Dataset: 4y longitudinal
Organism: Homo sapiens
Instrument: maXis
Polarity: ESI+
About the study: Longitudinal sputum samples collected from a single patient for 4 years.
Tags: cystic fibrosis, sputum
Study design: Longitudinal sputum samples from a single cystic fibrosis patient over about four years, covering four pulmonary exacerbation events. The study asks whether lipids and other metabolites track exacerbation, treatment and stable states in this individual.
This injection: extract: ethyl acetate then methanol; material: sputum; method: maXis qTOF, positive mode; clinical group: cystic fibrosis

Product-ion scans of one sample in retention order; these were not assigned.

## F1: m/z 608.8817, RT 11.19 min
187.0768 [0.15]
200.9538 [1.00]
226.9550 [0.26]
282.3123 [0.14]
284.1191 [0.13]
336.9294 [0.19]
340.9377 [0.12]
362.9333 [0.12]
493.0643 [0.12]
606.4052 [0.12]

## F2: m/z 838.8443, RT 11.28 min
172.1232 [0.12]
173.0792 [0.38]
176.1445 [0.18]
226.9535 [1.00]
294.9483 [0.26]
362.9338 [0.65]
430.9185 [0.88]
498.9029 [0.27]
566.9029 [0.12]
836.6727 [0.12]

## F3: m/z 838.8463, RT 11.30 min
158.9647 [0.14]
173.0786 [0.41]
175.1226 [0.15]
226.9538 [0.71]
362.9320 [0.40]
364.9380 [0.15]
430.9171 [1.00]
431.9270 [0.17]
498.9102 [0.26]
566.8873 [0.17]

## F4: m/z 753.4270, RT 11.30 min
146.9841 [0.31]
164.0104 [0.24]
226.9485 [0.26]
339.2971 [0.20]
459.2566 [0.18]
619.5406 [0.24]
685.4437 [1.00]
686.4327 [0.20]
697.4783 [0.30]
711.3849 [0.19]

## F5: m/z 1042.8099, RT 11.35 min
226.9521 [1.00]
270.9770 [0.55]
362.9343 [0.57]
430.9199 [0.53]
498.9012 [0.47]
566.8934 [0.64]
702.8599 [0.48]
756.5665 [0.52]
767.2261 [0.50]
909.2476 [0.45]

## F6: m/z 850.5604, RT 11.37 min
184.0773 [0.38]
226.9531 [0.74]
514.9076 [0.41]
599.4910 [0.48]
677.4511 [0.44]
782.5744 [1.00]
783.5756 [0.44]
784.5787 [0.39]
808.0125 [0.69]
847.6498 [0.39]

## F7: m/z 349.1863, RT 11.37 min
240.0624 [0.07]
240.2752 [0.17]
264.1505 [0.19]
273.1698 [0.13]
288.1420 [0.14]
291.1599 [0.24]
347.1430 [0.20]
347.2506 [0.21]
349.1881 [1.00]

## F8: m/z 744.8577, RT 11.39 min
200.9545 [0.41]
226.9526 [0.60]
270.9817 [0.35]
336.9266 [0.77]
404.9193 [0.34]
472.9135 [1.00]
473.9111 [0.39]
540.9034 [0.56]
605.5663 [0.84]
606.5595 [0.51]

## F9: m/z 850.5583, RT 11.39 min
184.0737 [0.40]
200.9573 [0.42]
226.9540 [0.50]
399.9732 [0.41]
472.8915 [0.45]
608.8196 [0.42]
723.4941 [0.54]
782.5759 [0.62]
782.6405 [0.56]
783.5654 [1.00]

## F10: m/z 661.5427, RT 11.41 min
158.9642 [0.42]
159.9713 [0.28]
226.9605 [0.52]
265.9649 [0.28]
320.1530 [0.24]
365.2117 [0.24]
470.1924 [0.26]
482.8300 [0.30]
659.5364 [0.26]
661.5474 [1.00]

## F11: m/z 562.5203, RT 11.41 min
158.9648 [0.09]
217.0818 [0.08]
272.9922 [0.09]
309.8918 [0.08]
317.1758 [0.08]
357.1518 [0.09]
491.4041 [0.08]
529.8027 [0.08]
560.5231 [0.09]
562.5251 [1.00]

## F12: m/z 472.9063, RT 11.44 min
129.9888 [0.29]
135.0044 [1.00]
172.1148 [0.25]
174.9488 [0.25]
200.0303 [0.31]
200.9616 [0.55]
226.9492 [0.28]
236.9887 [0.25]
427.1758 [0.26]
471.3305 [0.42]

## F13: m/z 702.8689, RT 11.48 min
158.9666 [0.21]
184.0718 [0.13]
226.9544 [1.00]
294.9397 [0.24]
337.2744 [0.11]
339.2871 [0.09]
362.9301 [0.29]
363.9301 [0.15]
430.9238 [0.13]
469.3642 [0.06]

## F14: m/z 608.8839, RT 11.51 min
129.9866 [0.20]
135.0030 [0.32]
158.9659 [0.26]
200.9545 [1.00]
226.9542 [0.23]
254.2801 [0.18]
265.9627 [0.30]
270.9816 [0.29]
336.9312 [0.24]
605.4186 [0.21]

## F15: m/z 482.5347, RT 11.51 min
158.9685 [0.19]
200.9532 [0.24]
222.9206 [0.21]
254.2837 [0.24]
255.2840 [0.25]
259.1286 [0.14]
268.3135 [0.16]
480.5482 [0.17]
480.5599 [0.23]
482.5354 [1.00]

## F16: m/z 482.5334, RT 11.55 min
211.9893 [0.11]
224.1018 [0.12]
230.9231 [0.20]
254.2867 [0.16]
258.2867 [0.15]
346.2203 [0.10]
350.9579 [0.11]
464.5215 [0.18]
465.5191 [0.13]
482.5332 [1.00]

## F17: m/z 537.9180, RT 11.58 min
129.9850 [0.62]
135.0068 [0.24]
158.9655 [0.37]
197.9823 [0.45]
200.9546 [1.00]
265.9623 [0.35]
270.9802 [0.25]
298.9197 [0.30]
299.1882 [0.27]
302.3013 [0.30]

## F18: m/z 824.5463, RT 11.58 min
158.9631 [0.54]
184.0739 [1.00]
185.0732 [0.56]
294.9450 [0.46]
362.9280 [0.50]
465.2185 [0.53]
686.4450 [0.47]
756.5708 [0.67]
757.5598 [0.85]
758.5722 [0.80]

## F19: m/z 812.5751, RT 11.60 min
135.1051 [0.13]
150.1295 [1.00]
151.1327 [0.25]
158.9649 [0.16]
184.0759 [0.33]
200.9498 [0.13]
336.9340 [0.15]
362.9327 [0.23]
469.9329 [0.12]
810.6030 [0.18]

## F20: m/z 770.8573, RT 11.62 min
164.0094 [0.15]
184.0741 [0.24]
226.9536 [1.00]
294.9395 [0.18]
362.9303 [0.51]
430.9168 [0.25]
434.9024 [0.10]
702.3234 [0.07]
702.3693 [0.09]
768.5657 [0.11]

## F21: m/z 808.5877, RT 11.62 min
146.9824 [0.54]
150.1309 [1.00]
184.0737 [0.34]
226.9488 [0.56]
265.9671 [0.38]
401.9366 [0.41]
430.9204 [0.43]
465.2126 [0.40]
628.6105 [0.34]
808.5903 [0.95]

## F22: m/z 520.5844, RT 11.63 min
219.1098 [0.21]
226.9530 [0.16]
228.9543 [0.15]
240.2382 [0.16]
254.2596 [0.16]
279.0496 [0.15]
416.2962 [0.17]
450.7408 [0.18]
482.5196 [0.15]
520.5854 [1.00]

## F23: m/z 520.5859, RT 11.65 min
97.0982 [0.10]
255.1808 [0.10]
272.1084 [0.12]
290.1556 [0.13]
344.1866 [0.10]
366.8871 [0.11]
381.3022 [0.11]
518.2900 [0.10]
518.3398 [0.11]
520.5860 [1.00]

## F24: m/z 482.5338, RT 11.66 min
162.9426 [0.09]
168.1741 [0.07]
254.2871 [0.11]
282.3210 [0.07]
294.1799 [0.06]
438.5041 [0.08]
464.5238 [0.19]
465.5296 [0.22]
480.5591 [0.08]
482.5336 [1.00]

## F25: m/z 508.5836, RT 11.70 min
242.2815 [0.13]
256.2979 [0.12]
342.1920 [0.11]
371.1644 [0.09]
403.8394 [0.09]
454.4964 [0.09]
469.4203 [0.10]
492.5518 [0.10]
506.5800 [0.10]
508.5837 [1.00]

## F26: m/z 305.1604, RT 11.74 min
91.0531 [0.40]
212.2366 [0.48]
262.1520 [0.38]
276.1581 [0.29]
289.1462 [0.36]
290.1692 [0.30]
303.1843 [0.30]
305.1562 [1.00]

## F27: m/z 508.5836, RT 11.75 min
158.9585 [0.09]
168.9985 [0.11]
197.9743 [0.12]
236.9918 [0.12]
249.1855 [0.09]
284.2801 [0.09]
300.9188 [0.12]
371.1640 [0.17]
506.3438 [0.11]
508.5854 [1.00]

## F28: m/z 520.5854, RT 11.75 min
200.9546 [0.15]
254.2850 [0.17]
324.1430 [0.14]
336.8600 [0.14]
339.0259 [0.12]
517.5518 [0.12]
518.3823 [0.18]
518.5075 [0.12]
518.5709 [0.22]
520.5878 [1.00]

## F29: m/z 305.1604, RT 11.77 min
92.0605 [0.24]
129.9855 [0.53]
136.1144 [0.39]
164.1031 [0.38]
212.2415 [0.31]
249.1886 [0.32]
258.9749 [0.54]
290.1871 [0.52]
305.1611 [1.00]

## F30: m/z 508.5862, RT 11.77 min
181.0878 [0.07]
212.2386 [0.06]
226.9534 [0.06]
246.9130 [0.07]
265.9649 [0.07]
270.3123 [0.08]
371.1586 [0.06]
371.1844 [0.08]
506.5768 [0.11]
508.5868 [1.00]

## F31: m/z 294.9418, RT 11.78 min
90.9771 [1.00]
123.0466 [0.27]
130.0672 [0.36]
158.9658 [0.46]
159.9713 [0.23]
179.0635 [0.42]
242.0492 [0.50]

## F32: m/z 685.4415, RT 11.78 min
158.9603 [0.19]
226.9537 [0.31]
295.1501 [0.22]
336.9317 [0.20]
343.1536 [0.23]
400.9968 [0.23]
619.5302 [0.87]
620.5339 [0.29]
620.5840 [0.18]
685.4433 [1.00]

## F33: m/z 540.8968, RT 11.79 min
129.9905 [0.25]
132.9919 [0.28]
137.0588 [0.27]
200.9541 [1.00]
203.1045 [0.28]
226.9486 [0.45]
254.3009 [0.27]
265.9724 [0.28]
324.3795 [0.23]
373.1963 [0.26]

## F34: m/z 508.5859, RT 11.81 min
158.9635 [0.11]
163.0799 [0.05]
226.9548 [0.05]
265.9747 [0.05]
321.2043 [0.05]
371.1628 [0.05]
409.8165 [0.04]
447.3206 [0.04]
470.2874 [0.06]
508.5869 [1.00]

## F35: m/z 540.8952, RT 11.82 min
90.9790 [0.21]
132.9956 [0.21]
135.0043 [0.78]
158.9646 [0.50]
200.9557 [1.00]
202.9995 [0.21]
226.9529 [0.26]
254.2830 [0.25]
493.5682 [0.29]
538.5951 [0.21]

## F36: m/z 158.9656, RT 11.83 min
132.0745 [0.57]
145.0791 [0.54]
145.8296 [0.21]
146.0836 [1.00]

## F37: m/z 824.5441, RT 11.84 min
158.9658 [0.53]
162.1282 [0.37]
164.1414 [0.47]
226.9516 [1.00]
447.9185 [0.51]
542.9479 [0.34]
647.5579 [0.34]
657.3333 [0.37]
714.8401 [0.33]
821.6042 [0.48]

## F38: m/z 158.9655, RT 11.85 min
105.0602 [0.34]
115.0566 [0.29]
118.0668 [0.30]
128.0527 [0.39]
144.0804 [0.21]
145.0742 [1.00]
146.0851 [0.53]

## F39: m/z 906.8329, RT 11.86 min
216.9293 [0.15]
226.9540 [0.50]
242.9790 [0.15]
269.1356 [0.18]
324.9353 [0.15]
362.9273 [0.59]
430.9160 [1.00]
498.9044 [0.58]
566.8936 [0.25]
775.5338 [0.15]

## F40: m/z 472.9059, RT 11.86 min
129.9950 [0.25]
135.0040 [0.76]
158.9624 [0.23]
200.9531 [1.00]
224.0958 [0.25]
226.9524 [0.28]
270.9797 [0.64]
271.9804 [0.20]
319.2242 [0.22]
398.8714 [0.22]

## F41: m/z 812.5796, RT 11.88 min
150.1302 [1.00]
151.1322 [0.21]
184.0756 [0.19]
226.9530 [0.15]
336.9334 [0.16]
404.9188 [0.14]
542.9387 [0.12]
625.5137 [0.12]
750.5348 [0.11]
809.5873 [0.11]

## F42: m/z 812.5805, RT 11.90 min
135.1050 [0.15]
150.1297 [1.00]
151.1308 [0.30]
158.9676 [0.16]
184.0754 [0.21]
226.9507 [0.25]
265.9677 [0.19]
336.9332 [0.20]
362.9287 [0.13]
752.5218 [0.14]

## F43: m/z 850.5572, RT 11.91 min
158.9640 [0.44]
200.9590 [0.24]
225.0831 [0.25]
226.9533 [1.00]
265.9649 [0.35]
566.9271 [0.23]
723.5019 [0.26]
782.5723 [0.68]
783.5809 [0.46]
784.5595 [0.45]

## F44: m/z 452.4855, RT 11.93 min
107.9645 [0.10]
211.1932 [0.07]
228.2340 [0.12]
247.0913 [0.07]
256.2596 [0.08]
284.3070 [0.07]
302.1491 [0.08]
330.9892 [0.07]
370.8815 [0.07]
452.4850 [1.00]

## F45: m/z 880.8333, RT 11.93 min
200.9508 [0.43]
226.9545 [1.00]
362.9248 [0.41]
401.9442 [0.39]
404.9177 [0.59]
469.9273 [0.86]
472.9067 [0.38]
498.9104 [0.61]
540.9077 [0.50]
566.9063 [0.38]

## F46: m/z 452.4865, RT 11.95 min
135.1178 [0.05]
142.9575 [0.05]
151.1331 [0.05]
178.1007 [0.05]
200.2048 [0.09]
228.2343 [0.15]
256.2719 [0.06]
257.2678 [0.06]
382.3094 [0.05]
452.4849 [1.00]

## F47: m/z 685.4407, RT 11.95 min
129.9923 [0.20]
150.1341 [0.23]
216.9176 [0.20]
226.9540 [0.35]
232.9101 [0.23]
532.8488 [0.19]
546.8270 [0.20]
619.5385 [0.74]
683.4368 [0.32]
685.4463 [1.00]

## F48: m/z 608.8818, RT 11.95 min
146.9903 [0.16]
158.9690 [0.12]
200.9534 [1.00]
226.9531 [0.32]
265.9666 [0.18]
270.9783 [0.32]
282.3137 [0.12]
336.9305 [0.24]
556.8599 [0.12]
576.3915 [0.13]

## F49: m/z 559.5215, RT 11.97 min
135.0091 [0.08]
158.9670 [0.12]
200.9530 [0.07]
216.9292 [0.07]
218.9218 [0.07]
226.9534 [0.12]
294.9364 [0.06]
357.1405 [0.06]
441.2464 [0.06]
559.5212 [1.00]

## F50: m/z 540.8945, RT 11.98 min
129.9931 [0.39]
135.0073 [0.33]
137.0611 [0.31]
162.9401 [0.25]
200.9559 [1.00]
201.9517 [0.23]
243.9386 [0.23]
255.2857 [0.25]
270.9868 [0.24]
282.2860 [0.33]

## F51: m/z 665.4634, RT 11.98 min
134.0166 [0.32]
226.9505 [0.95]
242.9317 [0.29]
256.9770 [0.30]
336.9341 [0.43]
347.2246 [0.32]
468.8039 [0.26]
551.3511 [0.36]
663.5526 [0.26]
665.4612 [1.00]

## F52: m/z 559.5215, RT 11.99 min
158.9675 [0.15]
177.0876 [0.06]
216.9239 [0.08]
217.9241 [0.06]
218.0887 [0.07]
226.9521 [0.09]
375.1674 [0.06]
463.8529 [0.06]
556.5078 [0.07]
559.5222 [1.00]

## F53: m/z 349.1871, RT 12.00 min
214.9640 [0.08]
263.1261 [0.10]
275.1701 [0.10]
333.1627 [0.15]
349.1861 [1.00]

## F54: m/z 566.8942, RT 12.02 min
158.9646 [0.30]
226.9529 [1.00]
236.2387 [0.11]
254.2882 [0.05]
264.2729 [0.12]
265.2747 [0.12]
282.2744 [0.05]
283.2810 [0.07]
294.9395 [0.08]
511.8852 [0.05]

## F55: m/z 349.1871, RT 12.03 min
151.0328 [0.26]
175.1358 [0.16]
239.0921 [0.03]
349.1852 [1.00]

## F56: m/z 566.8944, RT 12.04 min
134.9976 [0.04]
136.1191 [0.04]
158.0214 [0.04]
158.9651 [0.30]
226.9534 [1.00]
227.9532 [0.08]
264.2721 [0.15]
294.9367 [0.05]
385.2686 [0.04]
465.5389 [0.05]

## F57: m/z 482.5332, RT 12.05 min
90.9790 [0.19]
226.2563 [0.29]
254.2854 [0.26]
258.2790 [0.37]
281.1714 [0.20]
328.3560 [0.25]
335.1782 [0.21]
391.4654 [0.23]
480.5610 [0.27]
482.5343 [1.00]

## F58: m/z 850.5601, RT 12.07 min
184.0755 [0.28]
226.9509 [0.77]
362.9252 [0.47]
401.9698 [0.29]
430.9200 [0.39]
588.5386 [0.39]
782.5748 [1.00]
783.5513 [0.44]
783.5705 [0.33]
783.5864 [0.57]

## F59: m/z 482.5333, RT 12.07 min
116.0535 [0.26]
193.0829 [0.32]
230.9249 [0.15]
230.9975 [0.17]
254.2834 [0.30]
258.2824 [0.19]
330.2484 [0.19]
417.0681 [0.17]
464.5208 [0.24]
482.5354 [1.00]

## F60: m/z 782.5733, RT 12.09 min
146.9825 [1.00]
158.9661 [0.34]
184.0777 [0.52]
226.9523 [0.71]
270.9723 [0.47]
443.9323 [0.38]
599.5117 [0.99]
600.5068 [0.58]
723.5031 [0.88]
782.5712 [1.00]

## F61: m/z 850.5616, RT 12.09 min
158.9666 [0.20]
176.9711 [0.20]
226.9551 [1.00]
362.9412 [0.18]
430.9268 [0.21]
446.8947 [0.19]
570.8528 [0.19]
723.4943 [0.18]
782.5775 [0.71]
783.5758 [0.24]

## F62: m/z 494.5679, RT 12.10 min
102.1292 [0.09]
136.1121 [0.12]
158.9662 [0.12]
226.9591 [0.09]
263.1293 [0.09]
381.2905 [0.09]
401.1443 [0.10]
435.2760 [0.11]
492.2868 [0.13]
494.5702 [1.00]

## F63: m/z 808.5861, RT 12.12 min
146.9791 [0.46]
147.0024 [0.27]
150.1283 [1.00]
226.9515 [0.72]
362.9348 [0.53]
401.9428 [0.43]
627.5485 [0.33]
717.7910 [0.26]
751.5247 [0.33]
808.5833 [0.45]

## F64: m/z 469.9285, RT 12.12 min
129.9888 [1.00]
150.1292 [0.16]
158.9610 [0.20]
197.9788 [0.39]
200.9561 [0.42]
226.9544 [0.17]
312.8769 [0.39]
335.1818 [0.18]
355.2212 [0.20]
432.2088 [0.20]

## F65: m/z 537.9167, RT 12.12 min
129.9870 [0.44]
158.9649 [0.73]
162.9452 [0.33]
181.0852 [0.38]
200.9533 [1.00]
218.9831 [0.30]
221.9766 [0.28]
226.9485 [0.37]
266.9720 [0.26]
266.9981 [0.35]

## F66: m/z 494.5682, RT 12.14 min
103.0201 [0.11]
150.1268 [0.10]
187.0414 [0.10]
202.9882 [0.10]
270.3188 [0.10]
357.1555 [0.10]
359.1479 [0.13]
381.2011 [0.12]
402.8518 [0.11]
494.5671 [1.00]

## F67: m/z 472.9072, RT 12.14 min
129.9900 [0.13]
130.9904 [0.15]
135.0020 [0.43]
158.9722 [0.14]
197.9724 [0.17]
200.9526 [1.00]
265.9649 [0.15]
270.9740 [0.14]
411.0583 [0.16]
471.3276 [0.16]

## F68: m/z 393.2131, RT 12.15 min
158.9635 [0.25]
190.9814 [0.34]
207.1319 [0.25]
209.8764 [0.26]
214.1798 [0.33]
237.1419 [0.33]
305.2184 [0.38]
336.1919 [0.32]
351.2302 [0.35]
393.2120 [1.00]

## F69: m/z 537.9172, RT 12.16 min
129.9890 [1.00]
158.9667 [0.53]
197.9768 [0.35]
200.9554 [0.81]
215.0924 [0.34]
226.9537 [0.53]
231.9332 [0.27]
265.9662 [0.54]
280.8644 [0.28]
282.3205 [0.44]

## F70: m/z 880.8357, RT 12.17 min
158.9685 [0.69]
226.9526 [0.81]
472.9043 [0.71]
605.9193 [0.76]
676.8718 [0.66]
741.8726 [1.00]
744.8462 [0.70]
752.8401 [0.63]
809.5970 [0.61]
877.6077 [0.66]

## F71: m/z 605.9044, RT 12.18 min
158.9639 [0.46]
183.0670 [0.22]
197.9756 [0.43]
198.9789 [0.22]
200.9564 [1.00]
226.9554 [0.66]
265.9618 [0.92]
282.3172 [0.25]
576.4058 [0.25]
603.4054 [0.26]

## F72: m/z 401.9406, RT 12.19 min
129.9872 [1.00]
136.1168 [0.31]
150.1341 [0.32]
200.9602 [0.25]
221.0791 [0.31]
283.2777 [0.29]
290.1895 [0.31]
313.2044 [0.27]
340.3574 [0.24]
400.3211 [0.29]

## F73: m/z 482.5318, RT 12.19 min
145.9690 [0.34]
158.9660 [0.19]
184.2106 [0.22]
254.2886 [0.33]
258.2803 [0.29]
278.1626 [0.23]
278.9332 [0.21]
480.3144 [0.22]
480.5456 [0.21]
482.5273 [1.00]

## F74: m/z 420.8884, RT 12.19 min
129.9855 [0.45]
158.9631 [0.37]
216.9231 [0.56]
221.0051 [0.53]
226.9520 [0.87]
235.1449 [0.42]
308.9081 [0.45]
315.1516 [0.41]
419.2140 [0.41]
419.2768 [1.00]

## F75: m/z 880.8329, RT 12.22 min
217.1052 [0.37]
226.9520 [1.00]
430.9164 [0.70]
472.8964 [0.60]
529.8943 [0.32]
537.9184 [0.50]
540.8972 [0.47]
676.8584 [0.44]
702.8496 [0.32]
770.8134 [0.32]

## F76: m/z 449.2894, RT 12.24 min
136.0030 [0.47]
158.9666 [1.00]
175.9981 [0.50]
176.0694 [0.47]
223.0989 [0.52]
313.1797 [0.56]
339.1798 [0.56]
387.2164 [0.53]
393.2275 [0.50]
447.2910 [0.77]

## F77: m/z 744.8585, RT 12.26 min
226.9546 [0.98]
270.9760 [0.50]
336.9312 [0.79]
404.9252 [0.50]
430.9189 [0.50]
469.9297 [0.52]
472.9067 [1.00]
474.9158 [0.52]
540.8851 [0.59]
605.5457 [0.74]

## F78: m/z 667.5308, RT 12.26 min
121.1006 [0.23]
129.9832 [0.25]
158.9637 [0.48]
226.9560 [1.00]
283.2657 [0.42]
294.9430 [0.42]
311.2908 [0.40]
430.9171 [0.33]
455.3326 [0.25]
667.5374 [0.45]

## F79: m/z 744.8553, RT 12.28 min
200.9563 [0.54]
226.9563 [0.51]
265.9655 [0.35]
336.9301 [0.56]
401.9417 [0.46]
430.9201 [0.35]
472.9075 [1.00]
540.8913 [0.60]
605.5540 [0.66]
606.5530 [0.46]

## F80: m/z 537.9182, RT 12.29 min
129.9883 [0.59]
132.9890 [0.39]
158.9666 [0.71]
197.9752 [0.36]
200.9540 [1.00]
226.9534 [0.56]
230.9340 [0.37]
254.2914 [0.36]
401.2120 [0.34]
536.3560 [0.44]

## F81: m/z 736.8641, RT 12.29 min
145.9618 [0.13]
158.9642 [0.26]
184.0744 [1.00]
185.0768 [0.17]
200.9515 [0.20]
226.9535 [0.41]
294.9485 [0.13]
362.9253 [0.19]
667.5381 [0.38]
668.5417 [0.16]

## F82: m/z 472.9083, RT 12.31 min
116.0578 [0.48]
135.0031 [1.00]
158.9660 [0.38]
197.0717 [0.49]
200.9555 [0.91]
209.0785 [0.45]
226.9487 [0.61]
237.1205 [0.41]
261.1734 [0.45]
283.0366 [0.39]

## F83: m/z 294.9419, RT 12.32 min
123.0422 [0.42]
158.9660 [1.00]
223.1375 [0.37]
276.1449 [0.21]
284.2231 [0.11]

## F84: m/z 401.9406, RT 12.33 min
129.9926 [1.00]
179.0715 [0.45]
221.0791 [0.47]
240.9235 [0.47]
256.0653 [0.50]
265.9600 [0.48]
267.1314 [0.51]
283.2650 [0.55]
290.1624 [0.43]
319.1140 [0.44]

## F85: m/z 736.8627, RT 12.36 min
184.0739 [0.75]
200.9518 [0.26]
226.9539 [0.80]
345.1509 [0.28]
362.9278 [0.53]
404.9239 [0.53]
430.9190 [0.56]
448.9384 [0.27]
464.8478 [0.29]
734.5733 [1.00]

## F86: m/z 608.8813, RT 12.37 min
129.9904 [0.22]
158.9638 [0.14]
200.9546 [1.00]
201.9517 [0.17]
226.9541 [0.27]
231.0732 [0.12]
265.9657 [0.16]
270.9700 [0.19]
336.9314 [0.19]
409.0432 [0.12]

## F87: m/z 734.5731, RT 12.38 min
158.9677 [0.40]
184.0745 [0.96]
185.0774 [0.48]
226.9539 [1.00]
336.9300 [0.28]
339.2874 [0.42]
340.2986 [0.45]
396.8905 [0.30]
430.9176 [0.62]
502.9059 [0.29]

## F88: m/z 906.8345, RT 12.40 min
158.9669 [0.33]
226.9532 [0.66]
270.9795 [0.14]
362.9317 [0.59]
430.9193 [1.00]
431.9209 [0.18]
498.9049 [0.37]
566.8889 [0.34]
567.9132 [0.15]
702.8619 [0.15]

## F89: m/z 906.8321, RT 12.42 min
226.9509 [0.37]
265.9640 [0.18]
362.9280 [0.63]
401.9436 [0.19]
430.9221 [1.00]
498.9061 [0.73]
566.8936 [0.36]
567.8895 [0.23]
702.8809 [0.19]
773.1082 [0.16]

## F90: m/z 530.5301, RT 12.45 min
137.0611 [0.28]
158.9737 [0.26]
197.9780 [0.23]
200.9528 [0.32]
226.9567 [1.00]
298.1632 [0.21]
417.0721 [0.27]
490.8042 [0.20]
500.2939 [0.31]
530.5243 [0.61]

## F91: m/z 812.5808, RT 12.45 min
150.1280 [1.00]
151.1344 [0.32]
226.9514 [0.36]
265.9675 [0.34]
336.9284 [0.19]
362.9267 [0.35]
404.9186 [0.30]
472.9135 [0.22]
770.9349 [0.17]
810.6158 [0.20]

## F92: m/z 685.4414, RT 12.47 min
146.9879 [0.33]
158.9610 [0.30]
175.1200 [0.32]
226.9504 [0.64]
298.9266 [0.35]
358.7144 [0.29]
394.8828 [0.30]
404.9399 [0.30]
585.3514 [0.30]
685.4478 [1.00]

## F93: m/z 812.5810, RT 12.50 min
150.1283 [1.00]
151.1337 [0.16]
200.9563 [0.16]
226.9517 [0.42]
265.9626 [0.21]
336.9341 [0.20]
362.9305 [0.14]
404.9207 [0.14]
498.9034 [0.15]
809.5906 [0.22]

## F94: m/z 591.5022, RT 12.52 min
184.9839 [0.27]
199.0295 [0.25]
226.9471 [0.47]
230.9431 [0.34]
242.9201 [0.25]
290.1420 [0.27]
338.3410 [0.28]
366.9088 [0.26]
405.3405 [0.33]
591.4971 [1.00]

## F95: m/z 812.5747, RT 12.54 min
150.1283 [1.00]
184.0775 [0.37]
200.9537 [0.25]
226.9514 [0.55]
265.9680 [0.26]
270.9811 [0.20]
336.9283 [0.31]
406.9758 [0.24]
430.9123 [0.20]
809.6061 [0.29]

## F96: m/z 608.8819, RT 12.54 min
135.0091 [0.10]
197.9760 [0.11]
200.9541 [1.00]
226.9573 [0.33]
267.9713 [0.11]
270.9792 [0.14]
284.3036 [0.14]
297.0988 [0.11]
433.3308 [0.10]
510.3149 [0.11]

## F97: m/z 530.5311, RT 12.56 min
200.9444 [0.19]
201.9630 [0.18]
226.9531 [0.32]
237.1159 [0.20]
243.9510 [0.26]
270.9769 [0.22]
278.1560 [0.26]
330.8997 [0.21]
488.8001 [0.21]
530.5299 [1.00]

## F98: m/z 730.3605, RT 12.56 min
184.0764 [0.36]
394.9066 [0.35]
430.9202 [0.34]
591.4954 [1.00]
592.4964 [0.57]
685.4489 [0.54]
686.4398 [0.84]
687.4427 [0.39]
728.4747 [0.41]
730.3527 [0.92]

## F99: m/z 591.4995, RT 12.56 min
124.0886 [0.27]
200.9518 [0.31]
226.9488 [0.29]
236.9856 [0.21]
270.9802 [0.22]
387.1968 [0.21]
466.8668 [0.28]
491.2585 [0.28]
589.5432 [0.31]
591.4976 [1.00]

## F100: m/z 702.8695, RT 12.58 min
136.1075 [0.06]
158.9662 [0.19]
184.0728 [0.06]
226.9537 [1.00]
227.9614 [0.15]
228.9573 [0.07]
294.9415 [0.16]
362.9271 [0.43]
363.9349 [0.10]
430.9183 [0.15]
